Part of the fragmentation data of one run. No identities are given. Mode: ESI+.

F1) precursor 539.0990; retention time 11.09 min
m/z | 70.0659 | 70.9996 | 72.0814 | 86.0971 | 95.0493 | 140.0694 | 160.0763 | 182.0815 | 190.9924 | 193.8587 | 197.0934 | 198.0004 | 246.9130 | 366.1575 | 386.0800 | 457.0540 | 469.0932 | 495.3344 | 511.1022 | 539.0977
I | 2 | 1 | 2 | 3 | 1 | 1 | 1 | 4 | 3 | 1 | 1 | 1 | 1 | 3 | 1 | 1 | 2 | 6 | 39 | 100

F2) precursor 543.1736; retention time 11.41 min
m/z | 70.0656 | 72.0812 | 86.0971 | 97.0656 | 100.0400 | 119.0860 | 140.0683 | 148.0132 | 162.0164 | 172.0068 | 190.0475 | 191.0512 | 199.1118 | 204.0633 | 205.0669 | 207.0650 | 208.0691 | 210.8561 | 232.0260 | 232.0612 | 245.1176 | 273.1115 | 273.1490 | 291.1221 | 301.1432 | 319.1537 | 347.1483 | 365.1597 | 387.1310 | 388.1381 | 389.1425 | 500.2659
I | 3 | 2 | 3 | 1 | 1 | 1 | 2 | 2 | 2 | 1 | 12 | 4 | 1 | 24 | 13 | 2 | 1 | 1 | 1 | 7 | 5 | 3 | 5 | 4 | 4 | 3 | 3 | 7 | 4 | 42 | 100 | 1

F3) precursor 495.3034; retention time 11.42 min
m/z | 72.0813 | 73.8969 | 79.0551 | 81.0707 | 86.0972 | 89.0882 | 91.0549 | 94.0655 | 95.0862 | 109.1018 | 112.0371 | 160.0754 | 166.0483 | 182.0822 | 183.0742 | 212.0537 | 236.1111 | 283.0590 | 283.0901 | 350.1563 | 366.1587 | 395.2887 | 417.1800 | 477.2678 | 495.3049
I | 1 | 1 | 1 | 1 | 3 | 1 | 1 | 1 | 2 | 1 | 1 | 2 | 2 | 3 | 79 | 4 | 1 | 3 | 54 | 1 | 4 | 16 | 2 | 1 | 100

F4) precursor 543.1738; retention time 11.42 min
m/z | 70.0661 | 72.0812 | 84.0815 | 86.0972 | 140.0686 | 148.0136 | 190.0478 | 191.0513 | 201.0914 | 204.0633 | 205.0667 | 206.0743 | 207.0631 | 208.0695 | 232.0616 | 245.1176 | 273.1137 | 273.1483 | 291.1227 | 301.1450 | 319.1529 | 335.2197 | 347.1492 | 365.1602 | 368.1696 | 387.1323 | 388.1385 | 389.1426
I | 2 | 1 | 1 | 3 | 1 | 3 | 10 | 4 | 1 | 28 | 15 | 1 | 1 | 2 | 9 | 3 | 1 | 2 | 3 | 2 | 2 | 1 | 2 | 2 | 1 | 2 | 41 | 100

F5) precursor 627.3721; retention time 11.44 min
m/z | 84.0820 | 93.0710 | 95.0864 | 108.8676 | 136.1131 | 220.1699 | 223.1316 | 237.1107 | 241.1048 | 279.8603 | 310.8048 | 326.8073 | 339.2890 | 409.2581 | 413.2552 | 423.2362 | 427.2325 | 490.7815 | 627.3735
I | 4 | 2 | 3 | 3 | 3 | 3 | 6 | 8 | 23 | 3 | 3 | 3 | 6 | 9 | 4 | 3 | 11 | 3 | 100

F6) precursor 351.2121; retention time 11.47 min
m/z | 71.0862 | 81.0706 | 84.0817 | 86.0971 | 91.0547 | 93.0702 | 95.0861 | 96.9384 | 96.9957 | 101.0602 | 105.0704 | 107.0858 | 109.1014 | 112.0760 | 119.0863 | 120.0813 | 121.1013 | 123.0421 | 123.0813 | 131.0858 | 133.1016 | 135.0444 | 140.0704 | 147.1168 | 168.1019 | 179.0697 | 191.0342 | 207.0649 | 235.0601 | 237.1121 | 281.0656 | 293.1346 | 306.1366 | 310.2352 | 333.2026 | 351.2137
I | 4 | 4 | 2 | 4 | 4 | 3 | 4 | 1 | 2 | 1 | 4 | 3 | 3 | 3 | 2 | 2 | 2 | 2 | 2 | 2 | 2 | 2 | 2 | 1 | 4 | 3 | 9 | 6 | 45 | 2 | 14 | 1 | 4 | 100 | 4 | 44

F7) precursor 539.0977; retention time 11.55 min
m/z | 70.0658 | 70.9009 | 109.1021 | 183.0743 | 190.9927 | 197.0779 | 205.0090 | 224.0576 | 283.0903 | 283.1198 | 314.8769 | 379.9109 | 439.2399 | 457.0550 | 469.0911 | 511.1022 | 539.0976
I | 2 | 1 | 2 | 32 | 3 | 1 | 2 | 1 | 41 | 3 | 1 | 2 | 1 | 2 | 3 | 35 | 100

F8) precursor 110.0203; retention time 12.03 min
m/z | 72.9378 | 74.9983 | 77.9993 | 82.0657 | 87.0046 | 90.9482 | 96.0097 | 110.0202
I | 5 | 1 | 12 | 2 | 100 | 5 | 8 | 1

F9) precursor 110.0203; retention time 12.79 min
m/z | 72.9378 | 77.9994 | 82.0657 | 87.0046 | 90.9482 | 96.0098 | 110.0204
I | 5 | 11 | 1 | 100 | 4 | 8 | 1

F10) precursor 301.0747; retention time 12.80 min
m/z | 81.0705 | 86.0970 | 95.0860 | 107.0854 | 109.1012 | 119.0859 | 121.1009 | 123.0422 | 136.1120 | 159.1164 | 271.2167 | 273.2314 | 274.2349 | 301.0754
I | 5 | 5 | 6 | 5 | 5 | 4 | 4 | 7 | 7 | 5 | 8 | 6 | 5 | 100

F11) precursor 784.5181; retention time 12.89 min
m/z | 71.0736 | 86.0970 | 98.9846 | 104.1074 | 107.0859 | 125.0000 | 125.0962 | 149.0961 | 184.0733
I | 2 | 22 | 1 | 1 | 1 | 13 | 2 | 1 | 100

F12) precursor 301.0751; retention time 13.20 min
m/z | 75.9447 | 95.0860 | 130.1704 | 165.9779 | 175.0346 | 197.0786 | 255.1361 | 270.2065 | 273.2323 | 301.0753
I | 4 | 6 | 4 | 8 | 6 | 7 | 5 | 5 | 9 | 100

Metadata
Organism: Streptomyces clavuligerus
Study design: Streptomyces clavuligerus wild type and strains overexpressing frr, rpsL or rpsL variants (K88E, L90K, R94G) were grown on solid media and extracted with methanol or ethyl acetate. Untargeted LC-MS/MS and molecular networking were used to find specialized metabolites, including ones from silent gene clusters.
Strain: ATCC 27064
Project: Streptomyces clavuligerus Lab
